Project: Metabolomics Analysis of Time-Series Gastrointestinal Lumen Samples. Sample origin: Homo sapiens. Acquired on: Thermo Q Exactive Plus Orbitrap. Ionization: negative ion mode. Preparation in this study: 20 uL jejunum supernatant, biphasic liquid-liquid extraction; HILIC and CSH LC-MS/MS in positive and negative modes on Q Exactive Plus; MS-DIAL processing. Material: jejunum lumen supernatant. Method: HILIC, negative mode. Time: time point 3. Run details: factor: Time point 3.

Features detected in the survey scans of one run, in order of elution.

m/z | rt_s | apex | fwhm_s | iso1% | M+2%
250.0183 | 361 | 8.0e4 | 8 | - | -
100.9320 | 361 | 3.1e5 | 15 | - | -
355.1661 | 361 | 3.8e5 | 3 | 44 | -
140.9844 | 362 | 1.2e5 | 3 | - | -
229.0396 | 362 | 1.1e5 | 10 | - | -
262.6194 | 362 | 1.0e5 | 2 | 34 | -
115.9191 | 363 | 1.5e5 | 3 | - | -
116.9269 | 363 | 4.4e5 | 6 | - | -
162.8375 | 364 | 5.1e5 | 2 | 4 | -
419.2273 | 364 | 2.2e5 | 2 | 21 | 4
491.2272 | 364 | 2.2e5 | 2 | 28 | -
328.1609 | 365 | 3.5e5 | 3 | 46 | -
287.6107 | 365 | 9.9e4 | 2 | 33 | -
489.2114 | 365 | 1.2e5 | 2 | 27 | -
510.2514 | 365 | 9.3e4 | 2 | 40 | -
94.9792 | 366 | 4.8e5 | 3 | - | -
115.9191 | 366 | 1.4e5 | 4 | - | -
580.3125 | 366 | 5.7e5 | 2 | 35 | 7
413.2755 | 366 | 3.5e5 | 2 | 25 | -
465.2477 | 366 | 3.3e5 | 2 | 29 | 6
65.0129 | 366 | 1.9e5 | 6 | - | -
449.2521 | 366 | 1.3e5 | 2 | 20 | 22
140.9844 | 366 | 1.2e5 | 3 | - | -
180.0512 | 366 | 1.0e5 | 2 | - | -
84.0075 | 366 | 9.4e4 | 1 | - | -
489.1500 | 367 | 2.1e5 | 13 | 24 | -
116.9269 | 368 | 4.4e5 | 3 | - | -
208.9333 | 368 | 1.2e5 | 6 | - | -
65.0129 | 368 | 1.6e5 | 1 | 3 | -
215.0315 | 368 | 1.3e5 | 9 | - | -
87.0072 | 368 | 9.0e4 | 6 | - | -
165.0210 | 368 | 7.6e4 | 33 | - | -
132.8662 | 369 | 5.6e5 | 5 | - | -
442.0378 | 369 | 7.6e4 | 2 | 31 | 71
187.9404 | 370 | 4.4e5 | 36 | - | -
352.1421 | 370 | 1.7e5 | 3 | 20 | 32
633.3386 | 370 | 1.3e5 | 2 | 31 | -
384.1528 | 370 | 1.2e5 | 3 | 18 | -
401.2179 | 370 | 1.1e5 | 2 | 25 | -
457.0933 | 370 | 7.4e4 | 3 | 28 | -
